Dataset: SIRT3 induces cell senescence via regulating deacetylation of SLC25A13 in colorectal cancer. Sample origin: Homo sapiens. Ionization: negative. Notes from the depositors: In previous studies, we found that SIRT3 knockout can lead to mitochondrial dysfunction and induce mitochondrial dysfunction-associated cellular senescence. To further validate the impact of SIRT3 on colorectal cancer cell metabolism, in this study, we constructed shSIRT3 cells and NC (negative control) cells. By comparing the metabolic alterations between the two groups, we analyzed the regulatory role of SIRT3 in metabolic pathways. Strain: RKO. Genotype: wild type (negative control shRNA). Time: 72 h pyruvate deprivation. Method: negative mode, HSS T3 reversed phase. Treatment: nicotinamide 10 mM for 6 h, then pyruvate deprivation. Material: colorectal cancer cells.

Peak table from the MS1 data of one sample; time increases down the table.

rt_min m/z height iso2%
12.43 213.0138 3.6e5 -
12.43 293.2111 3.6e5 -
12.43 578.2165 3.1e5 -
12.43 116.9231 2.5e5 -
12.43 199.1324 2.5e5 -
12.43 442.1704 1.7e5 -
12.45 457.2035 2.8e5 -
12.45 159.0289 2.1e5 -
12.45 126.0177 1.7e5 -
12.48 284.2218 1.8e6 -
12.48 134.0453 1.8e6 -
12.48 130.0491 8.0e5 -
12.48 416.3366 4.8e5 -
12.50 269.2110 1.9e6 -
12.50 271.2267 8.8e5 -
12.50 279.1589 3.2e5 -
12.51 142.9271 1.7e6 -
12.51 165.0175 1.1e6 -
12.51 162.0178 4.7e5 -
12.51 130.9271 3.5e5 -
12.51 325.2732 3.1e5 -
12.51 384.2560 2.6e5 -
12.51 134.9199 2.3e5 -
12.51 103.0017 2.0e5 -
12.51 138.0290 2.0e5 -
12.51 112.0021 1.9e5 -
12.51 732.5153 1.7e5 -
12.51 769.4993 1.7e5 -
12.51 301.0705 1.7e5 -
12.53 354.2634 2.1e6 -
12.53 313.2372 1.8e6 -
12.53 101.9318 1.3e6 -
12.53 133.9217 8.4e5 -
12.53 311.2215 8.1e5 -
12.53 312.2532 7.2e5 -
12.53 98.9372 7.0e5 -
12.53 231.9302 6.1e5 -
12.53 379.1778 4.9e5 -
12.53 370.2757 4.8e5 -
12.53 720.4940 4.1e5 -
12.53 321.2421 3.9e5 -
12.53 102.9301 3.1e5 -
12.53 306.2424 3.0e5 -
12.53 97.9294 3.0e5 -
12.53 287.2215 3.0e5 -
12.53 315.2527 2.5e5 -
12.53 218.1020 2.2e5 -
12.53 331.2475 2.0e5 -
12.53 154.0128 1.9e5 -
12.53 762.5027 1.9e5 -
12.53 301.1197 1.9e5 -
12.53 101.9222 1.8e5 -
12.54 700.5256 2.1e6 10
12.54 742.5362 2.0e6 24
12.54 646.4243 1.6e6 15
12.54 352.2478 1.6e6 -
12.54 714.5051 1.4e6 -
12.54 716.5204 1.3e6 14
12.54 383.2899 1.2e6 -
12.54 340.2477 1.1e6 -
12.54 338.2324 1.0e6 -
12.54 722.5106 9.9e5 29
12.54 748.5232 8.1e5 -
12.54 295.2265 7.9e5 -
12.54 726.5414 7.4e5 -
12.54 750.5432 7.2e5 -
12.54 764.5201 7.1e5 -
12.54 738.5053 6.3e5 -
12.54 366.2634 6.0e5 -
12.54 398.2531 5.3e5 -
12.54 773.5309 5.1e5 -
12.54 688.4896 4.8e5 -
12.54 327.2162 4.2e5 -
12.54 324.2529 3.7e5 -
12.54 712.4895 3.6e5 -
12.54 368.2610 3.4e5 -
12.54 468.1801 3.1e5 -
12.54 329.2319 3.0e5 -
12.54 368.2431 3.0e5 -
12.54 382.2583 2.8e5 -
12.54 672.4943 2.8e5 -
12.54 283.1361 2.7e5 -
12.54 250.1436 2.7e5 -
12.54 582.2812 2.0e5 -
12.54 186.1118 2.0e5 -
12.54 687.4765 1.7e5 -
12.56 766.5362 8.8e5 26
12.56 326.2323 7.6e5 -
12.56 594.3389 6.4e5 -
12.56 740.5206 5.9e5 -
12.56 171.1008 5.7e5 -
12.56 128.9577 5.6e5 -
12.56 746.5098 5.4e5 -
12.56 115.9222 5.1e5 -
12.56 865.4991 4.5e5 -
12.56 397.1669 3.9e5 -
12.56 790.5341 3.9e5 -
12.56 698.5098 3.5e5 -
12.56 400.1459 3.3e5 -
12.56 199.0959 3.2e5 -
12.56 346.2850 2.7e5 -
12.56 115.9243 2.5e5 -
12.56 692.6166 2.4e5 -
12.56 309.2420 2.2e5 -
12.56 146.0441 1.7e5 -
12.56 201.0756 1.7e5 -
12.56 369.2501 1.7e5 -
12.56 426.1698 1.6e5 -
12.58 327.2526 8.7e5 -
12.58 464.3125 6.3e5 -
12.58 410.1748 5.7e5 -
12.58 115.9155 4.4e5 -
12.58 115.8780 3.2e5 -
12.58 141.0187 2.0e5 -
12.59 251.1275 1.9e6 -
12.59 323.1700 9.7e5 -
12.59 319.2263 7.4e5 -
12.59 475.2871 4.3e5 -
12.59 213.0138 3.5e5 -
12.59 333.2188 2.9e5 -
12.59 489.2755 2.6e5 -
12.59 374.2449 2.2e5 -
12.59 300.1988 1.7e5 -
12.59 228.9927 1.7e5 -
12.61 384.2739 5.3e5 -
12.61 540.3286 4.8e5 -
12.61 91.0281 1.8e5 -
12.64 183.9326 1.2e6 -
12.64 269.2110 1.1e6 -
12.66 107.0425 1.7e6 -
12.66 409.3054 6.8e5 -
12.66 122.0340 6.2e5 -
12.66 118.9250 4.0e5 -
12.66 196.0235 3.1e5 -
12.66 91.0282 2.8e5 -
12.66 167.0696 2.2e5 -
12.66 225.1845 2.1e5 -
12.66 106.0353 1.9e5 -
12.67 399.1827 2.9e5 -
12.67 104.0235 2.6e5 -
12.67 134.0578 1.8e5 -
12.71 410.2894 2.5e5 -
12.72 178.0492 3.0e5 -
12.72 141.0184 2.1e5 -
12.74 134.0453 1.9e6 -
12.74 151.0382 2.0e5 -
12.76 563.3413 3.5e5 -
12.77 205.9647 5.5e5 -
12.77 295.2265 4.6e5 -
12.79 257.2109 5.4e5 -
12.81 381.1938 7.2e5 -
12.81 342.2630 4.1e5 -
12.81 220.1454 1.9e5 -
12.82 132.9215 1.8e6 -
12.82 401.1408 1.8e6 -
12.82 191.0558 1.1e6 -
12.82 118.0391 1.0e6 -
12.82 90.0078 5.5e5 -
12.82 91.0282 2.3e5 -
12.82 237.0880 2.0e5 -
12.84 131.0346 1.4e6 -
12.84 130.0392 1.1e6 10
12.84 116.0235 5.1e5 -
12.84 750.5249 2.5e5 -
12.84 172.0961 2.0e5 -
12.84 89.0126 1.7e5 -
12.87 748.5090 5.5e5 -
12.89 271.2267 1.4e6 -
12.91 255.1953 5.6e5 -
12.92 131.0346 1.0e6 -
12.92 314.2147 3.4e5 -
12.92 368.2789 3.2e5 -
12.92 283.2267 2.7e5 -
12.94 132.9215 2.1e6 -
12.94 377.1409 8.2e5 -
12.94 517.1845 6.9e5 -
12.94 356.2792 3.5e5 -
12.94 141.0187 2.5e5 -
12.94 96.8355 2.1e5 -
12.99 277.2160 3.3e5 -
13.01 99.9239 2.2e6 -
13.01 523.3466 1.5e6 -
13.01 297.2422 1.3e6 -
13.01 131.0347 1.1e6 -
13.01 343.2262 5.0e5 -
13.01 416.2425 4.5e5 -
13.01 398.2321 3.6e5 -
13.02 499.1743 3.5e5 -
13.02 146.0534 1.9e5 -
13.10 507.3671 2.2e5 -
13.12 354.1489 6.5e5 -
13.12 371.1515 5.6e5 -
13.12 356.2429 2.5e5 -
13.14 120.0548 8.8e5 -
13.14 132.0548 8.5e5 -
13.14 148.0497 5.1e5 -
13.14 227.2001 3.4e5 -
13.14 338.2688 2.3e5 -
13.14 214.0717 2.1e5 -
13.14 150.0654 2.0e5 -
